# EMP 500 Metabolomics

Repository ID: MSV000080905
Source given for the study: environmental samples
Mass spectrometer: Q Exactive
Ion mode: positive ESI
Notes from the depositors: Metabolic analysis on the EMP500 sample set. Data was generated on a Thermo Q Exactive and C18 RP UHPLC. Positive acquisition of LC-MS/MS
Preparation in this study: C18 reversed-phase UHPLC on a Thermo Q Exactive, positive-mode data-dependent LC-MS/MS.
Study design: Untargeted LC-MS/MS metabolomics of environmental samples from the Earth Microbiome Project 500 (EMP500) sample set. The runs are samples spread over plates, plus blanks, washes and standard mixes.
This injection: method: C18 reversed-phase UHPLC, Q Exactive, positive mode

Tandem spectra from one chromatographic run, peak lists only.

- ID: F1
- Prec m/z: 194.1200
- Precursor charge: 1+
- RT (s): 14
m/z,Relative intensity (%)
58.0656,6
80.9480,100
100.0244,6
102.0217,3
128.0196,3
129.0202,6
130.0168,24
130.9974,3
135.0441,17
140.0027,17
148.0273,5
149.0081,39
156.9747,4
158.0128,4
170.9905,23
189.0010,15
194.1176,35

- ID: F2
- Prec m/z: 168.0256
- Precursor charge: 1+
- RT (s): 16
m/z,Relative intensity (%)
64.0162,4
82.9450,4
84.9598,47
100.0244,10
102.9703,10
103.9827,5
105.0033,4
110.0087,5
118.0349,5
120.9808,4
121.9935,33
128.0193,55
140.0040,18
145.0095,100
146.0108,9
146.0297,14
150.0549,4
163.0201,47
164.0210,4

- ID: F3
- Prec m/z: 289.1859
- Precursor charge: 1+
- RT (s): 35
m/z,Relative intensity (%)
60.0448,7
60.0561,7
69.0701,4
70.0654,28
72.0810,39
74.0603,4
84.0445,4
84.0809,9
85.0649,3
86.0965,100
87.0998,5
102.0551,4
102.0914,4
112.0870,8
113.0711,4
114.0914,3
115.0211,6
115.0866,9
116.0707,16
129.1022,4
130.0862,4
143.1179,13
158.0924,19
159.0767,4
173.1285,20
175.1194,27
177.0871,11
185.1649,30
186.1682,8
189.1231,5
201.1230,8
213.1597,8
254.1502,9
271.1744,5
271.2011,4
289.1851,64

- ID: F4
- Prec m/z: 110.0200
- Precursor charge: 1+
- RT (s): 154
m/z,Relative intensity (%)
77.9989,8
79.0181,3
87.0042,100
88.0043,4
96.0094,10

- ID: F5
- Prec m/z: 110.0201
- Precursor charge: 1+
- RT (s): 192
m/z,Relative intensity (%)
77.9990,8
86.0065,3
87.0041,100
88.0042,4
96.0094,10

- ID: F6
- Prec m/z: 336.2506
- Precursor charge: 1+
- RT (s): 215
m/z,Relative intensity (%)
69.0704,2
81.0702,3
99.0444,2
107.0490,3
121.0650,2
134.0601,27
166.0864,55
167.0900,2
336.2510,100

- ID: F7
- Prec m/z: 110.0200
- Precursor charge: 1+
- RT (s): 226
m/z,Relative intensity (%)
77.9989,8
87.0041,100
88.0042,4
96.0094,11

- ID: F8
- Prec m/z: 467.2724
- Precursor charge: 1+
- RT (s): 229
m/z,Relative intensity (%)
184.0949,6
218.1651,5
247.1668,14
291.1918,13
305.2085,6
321.2034,42
378.2621,100
379.2649,9
423.2834,8
467.2766,8

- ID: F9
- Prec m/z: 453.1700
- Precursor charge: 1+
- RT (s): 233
m/z,Relative intensity (%)
140.0684,6
143.0317,13
280.2632,100
281.2664,38

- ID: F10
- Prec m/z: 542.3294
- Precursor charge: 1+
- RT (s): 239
m/z,Relative intensity (%)
185.0417,1
245.0631,3
380.2773,13
381.2801,1
542.3302,100

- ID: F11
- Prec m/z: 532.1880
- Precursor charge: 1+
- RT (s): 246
m/z,Relative intensity (%)
95.0857,5
98.9844,14
133.1016,4
250.1030,46
292.1130,22
292.1469,4
310.1239,64
334.1595,5
336.1022,6
352.1712,100
353.1759,10
378.1507,70
532.1877,3

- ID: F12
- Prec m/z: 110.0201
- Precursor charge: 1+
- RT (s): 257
m/z,Relative intensity (%)
77.9990,8
86.0065,3
87.0042,100
88.0043,5
96.0094,11
